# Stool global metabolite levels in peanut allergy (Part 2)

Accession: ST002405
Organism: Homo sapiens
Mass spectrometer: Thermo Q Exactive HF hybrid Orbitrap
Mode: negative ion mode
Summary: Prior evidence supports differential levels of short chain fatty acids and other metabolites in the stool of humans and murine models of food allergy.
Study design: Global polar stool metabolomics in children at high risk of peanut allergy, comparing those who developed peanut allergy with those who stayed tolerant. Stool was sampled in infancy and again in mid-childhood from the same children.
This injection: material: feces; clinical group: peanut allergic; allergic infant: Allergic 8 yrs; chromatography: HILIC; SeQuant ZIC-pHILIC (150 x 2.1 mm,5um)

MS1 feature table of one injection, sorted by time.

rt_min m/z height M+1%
4.48 171.0660 4.6e4 -
4.48 343.1986 4.2e4 -
4.48 560.9153 3.8e4 -
4.48 246.0075 3.4e4 -
4.50 92.0207 5.1e4 -
4.50 122.9668 4.5e4 -
4.50 153.0317 4.5e4 -
4.50 159.1020 4.1e4 -
4.50 235.1702 3.9e4 -
4.50 225.0770 3.8e4 -
4.52 189.0400 1.2e5 -
4.52 116.0709 8.6e4 -
4.52 91.0389 4.7e4 -
4.52 144.0448 3.9e4 -
4.52 125.0236 3.8e4 -
4.54 106.0401 1.4e5 -
4.54 130.0866 9.9e4 -
4.54 111.0191 9.2e4 -
4.54 189.0300 5.3e4 -
4.54 101.0496 4.7e4 -
4.54 109.0398 4.6e4 -
4.54 395.0982 4.1e4 -
4.54 215.0920 4.0e4 -
4.54 146.0242 3.9e4 -
4.54 245.1026 3.6e4 -
4.57 88.0394 7.8e4 -
4.57 232.0282 6.4e4 -
4.57 172.6115 5.9e4 -
4.59 115.0756 1.4e5 -
4.59 286.1773 7.1e4 -
4.59 129.0550 5.6e4 -
4.59 150.0967 5.3e4 -
4.59 127.0394 4.2e4 -
4.59 288.0877 4.0e4 -
4.59 180.0662 3.7e4 -
4.61 149.0273 8.2e4 -
4.61 125.8985 5.8e4 -
4.61 254.1034 4.3e4 -
4.61 212.8341 3.9e4 -
4.63 194.8680 7.2e4 -
